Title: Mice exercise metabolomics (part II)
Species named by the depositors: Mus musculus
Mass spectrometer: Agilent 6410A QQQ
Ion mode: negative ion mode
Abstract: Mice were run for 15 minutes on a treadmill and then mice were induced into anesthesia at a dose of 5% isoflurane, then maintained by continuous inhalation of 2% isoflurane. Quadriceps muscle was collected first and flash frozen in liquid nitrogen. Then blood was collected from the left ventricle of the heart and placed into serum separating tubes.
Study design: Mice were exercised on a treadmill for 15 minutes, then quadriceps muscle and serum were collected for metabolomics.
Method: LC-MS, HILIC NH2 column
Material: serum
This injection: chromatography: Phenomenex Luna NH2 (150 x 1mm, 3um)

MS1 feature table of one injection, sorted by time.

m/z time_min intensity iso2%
257.819 18.89 1.2e3 -
880.021 18.89 8.0e2 -
283.266 18.91 1.6e3 -
198.958 18.91 1.1e3 -
488.280 18.91 1.0e3 -
419.917 18.91 7.3e2 -
173.959 18.93 1.4e3 -
143.110 18.93 1.2e3 -
496.896 18.93 9.4e2 -
400.907 18.93 7.4e2 -
186.993 18.94 1.1e3 -
78.961 18.94 9.8e2 -
96.971 18.94 9.7e2 -
193.044 18.94 9.2e2 -
489.280 18.96 1.4e3 -
285.104 18.96 7.8e2 -
141.018 18.96 7.2e2 -
160.845 18.99 2.1e3 -
154.996 18.99 1.6e3 -
261.062 18.99 7.6e2 -
177.040 18.99 7.2e2 -
162.841 19.01 1.6e3 -
198.960 19.01 1.0e3 -
274.886 19.01 8.5e2 -
256.239 19.01 7.1e2 -
331.919 19.01 6.8e2 -
199.807 19.03 1.5e3 -
477.265 19.03 1.0e3 -
290.908 19.03 7.4e2 -
208.074 19.03 7.3e2 -
212.932 19.03 7.3e2 -
209.937 19.04 1.9e3 -
396.868 19.04 1.7e3 -
366.895 19.04 1.5e3 -
297.829 19.04 1.1e3 -
211.932 19.04 8.7e2 -
59.017 19.04 7.6e2 -
209.070 19.04 7.4e2 -
157.125 19.06 1.9e3 -
366.890 19.06 1.2e3 -
196.906 19.06 1.2e3 -
171.141 19.06 9.2e2 -
268.903 19.06 8.7e2 -
287.914 19.08 2.0e3 -
255.825 19.08 1.3e3 -
257.928 19.08 1.3e3 -
259.923 19.08 9.6e2 -
297.825 19.08 9.4e2 -
272.890 19.09 1.5e3 -
503.278 19.09 1.4e3 -
335.904 19.09 1.2e3 -
325.021 19.09 8.9e2 -
313.911 19.09 8.6e2 -
194.914 19.11 2.1e3 -
310.906 19.11 1.9e3 -
299.826 19.11 9.2e2 -
501.265 19.11 8.8e2 -
314.908 19.13 1.4e3 -
311.912 19.13 8.7e2 -
272.886 19.14 1.3e3 -
257.823 19.14 1.3e3 -
219.848 19.14 8.4e2 -
477.259 19.16 7.8e2 -
134.894 19.18 1.0e3 -
260.919 19.18 6.7e2 -
235.183 19.18 6.7e2 -
176.049 19.19 9.3e2 -
193.059 19.19 7.2e2 -
283.265 19.24 1.8e3 -
382.900 19.24 1.7e3 -
436.881 19.24 1.1e3 -
426.905 19.24 9.2e2 -
433.301 19.24 8.6e2 -
496.896 19.24 8.2e2 -
138.984 19.24 7.2e2 -
174.953 19.26 2.1e3 -
395.929 19.26 1.7e3 -
188.960 19.26 1.4e3 -
138.928 19.26 1.2e3 -
348.926 19.26 1.1e3 -
377.917 19.26 1.1e3 -
270.948 19.26 7.4e2 -
418.918 19.28 1.5e3 -
361.038 19.28 1.4e3 -
375.054 19.28 7.5e2 -
141.020 19.28 7.1e2 -
444.240 19.28 6.6e2 -
478.885 19.29 2.1e3 -
285.103 19.33 9.4e2 -
197.813 19.34 2.2e3 -
211.936 19.34 7.2e2 -
194.909 19.36 1.8e3 -
162.843 19.36 1.4e3 -
275.021 19.36 1.2e3 -
314.908 19.36 1.2e3 -
635.359 19.36 1.0e3 -
261.061 19.36 7.2e2 -
290.905 19.36 7.1e2 -
121.035 19.36 6.9e2 -
199.809 19.38 1.1e3 -
